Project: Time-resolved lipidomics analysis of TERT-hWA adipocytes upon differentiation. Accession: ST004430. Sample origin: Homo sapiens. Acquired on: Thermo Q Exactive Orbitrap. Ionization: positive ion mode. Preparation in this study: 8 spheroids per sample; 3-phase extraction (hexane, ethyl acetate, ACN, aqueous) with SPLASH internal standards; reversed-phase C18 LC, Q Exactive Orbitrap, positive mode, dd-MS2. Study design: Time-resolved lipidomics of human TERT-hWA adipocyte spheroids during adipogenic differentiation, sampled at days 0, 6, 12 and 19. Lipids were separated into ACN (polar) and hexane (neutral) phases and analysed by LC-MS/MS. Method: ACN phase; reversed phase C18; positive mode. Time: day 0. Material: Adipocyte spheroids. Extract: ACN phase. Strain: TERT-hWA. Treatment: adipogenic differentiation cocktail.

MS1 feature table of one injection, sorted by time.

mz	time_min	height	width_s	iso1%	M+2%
563.8221	19.06	3.9e4	29	-	-
787.8418	19.15	6.4e4	718	-	-
309.2837	19.15	5.7e4	109	-	-
283.1755	19.15	4.5e4	29	-	-
888.7671	19.15	4.4e4	24	-	-
300.2537	19.19	5.1e4	293	-	-
271.0331	19.28	7.8e4	887	-	-
429.3193	19.28	5.1e4	90	-	-
495.8343	19.28	4.7e4	138	-	-
379.2530	19.28	4.4e4	34	-	-
267.2686	19.28	4.1e4	32	-	-
441.2105	19.28	4.0e4	48	-	-
384.3472	19.28	3.9e4	16	-	-
612.8797	19.28	3.6e4	24	-	-
470.8125	19.32	4.9e4	48	-	-
300.1137	19.32	4.8e4	106	-	-
326.2542	19.37	5.3e4	154	-	-
555.1771	19.37	4.6e4	19	-	-
761.8237	19.41	4.3e4	40	-	-
315.1498	19.41	3.8e4	34	-	-
353.1573	19.46	5.3e4	218	-	-
463.1313	19.46	4.4e4	27	-	-
601.4723	19.46	4.3e4	13	-	-
291.1934	19.50	4.7e4	106	-	-
276.1446	19.50	3.8e4	27	-	-
258.2068	19.54	6.4e4	871	-	-
431.2375	19.54	4.6e4	32	-	-
319.2844	19.54	4.1e4	29	-	-
349.2370	19.54	3.8e4	16	-	-
626.8453	19.59	1.2e5	902	-	-
556.9439	19.59	4.5e4	85	-	-
898.7893	19.63	1.3e5	21	52	-
328.2484	19.63	5.6e4	210	-	-
628.1937	19.63	4.6e4	93	-	-
705.5832	19.68	1.6e5	24	55	-
700.6282	19.68	1.1e5	21	-	-
903.7413	19.68	1.0e5	16	72	-
322.2228	19.68	5.0e4	106	-	-
631.8094	19.68	4.2e4	19	-	-
438.3487	19.68	4.1e4	35	-	-
846.7550	19.72	5.4e4	11	-	-
368.2923	19.72	4.8e4	77	-	-
283.9733	19.72	4.6e4	24	-	-
703.8669	19.72	4.5e4	45	-	-
321.2053	19.72	4.2e4	27	-	-
256.1546	19.72	3.8e4	13	-	-
267.2320	19.77	5.0e4	32	-	-
350.2177	19.77	3.9e4	40	-	-
872.7709	19.81	1.0e5	19	59	-
906.8267	19.81	9.1e4	831	-	-
877.7262	19.81	8.8e4	32	86	-
399.2002	19.81	5.2e4	56	-	-
321.2405	19.81	5.1e4	109	-	-
563.8222	19.81	4.2e4	32	-	-
305.1721	19.81	3.7e4	19	-	-
838.8393	19.85	1.4e5	836	-	-
285.1691	19.85	5.2e4	104	-	-
448.3506	19.85	4.6e4	27	-	-
295.1897	19.85	4.2e4	61	-	-
341.2666	19.85	3.8e4	29	-	-
536.8785	19.85	3.7e4	24	-	-
665.4610	19.85	3.6e4	29	-	-
582.8631	19.90	4.7e4	29	-	-
538.8003	19.94	4.4e4	122	-	-
400.9032	19.99	6.2e4	376	-	-
377.2690	19.99	4.9e4	32	-	-
286.1653	19.99	3.8e4	13	-	-
285.9648	20.03	4.8e4	19	-	-
289.1775	20.03	4.5e4	114	-	-
507.8602	20.12	4.0e4	24	-	-
672.5262	20.16	4.7e4	67	-	-
283.9731	20.16	3.9e4	21	-	-
371.8849	20.16	3.9e4	19	-	-
563.3706	20.21	4.3e4	19	-	-
954.7561	20.21	4.3e4	80	-	-
368.2920	20.21	4.3e4	27	-	-
301.1630	20.21	4.2e4	43	-	-
348.2021	20.21	4.1e4	32	-	-
820.7786	20.30	6.3e4	460	-	-
286.2743	20.30	5.5e4	16	-	-
353.1939	20.30	4.3e4	24	-	-
330.2640	20.34	5.5e4	77	-	-
563.8222	20.34	4.6e4	32	-	-
468.8901	20.34	4.5e4	32	-	-
318.2277	20.34	4.1e4	37	-	-
828.8106	20.39	1.4e5	846	-	-
468.8154	20.43	5.0e4	264	-	-
273.1389	20.43	4.9e4	32	-	-
322.2955	20.43	4.4e4	128	-	-
431.2376	20.43	4.4e4	29	-	-
267.2319	20.43	4.4e4	19	-	-
261.1312	20.48	6.5e4	710	-	-
291.1934	20.48	4.7e4	24	-	-
555.1771	20.48	4.6e4	53	-	-
606.7875	20.48	4.5e4	29	-	-
274.1885	20.52	5.7e4	59	-	-
295.9426	20.52	5.5e4	367	-	-
368.4252	20.52	4.6e4	37	-	-
538.8003	20.52	4.6e4	24	-	-
327.3818	20.52	4.4e4	75	-	-
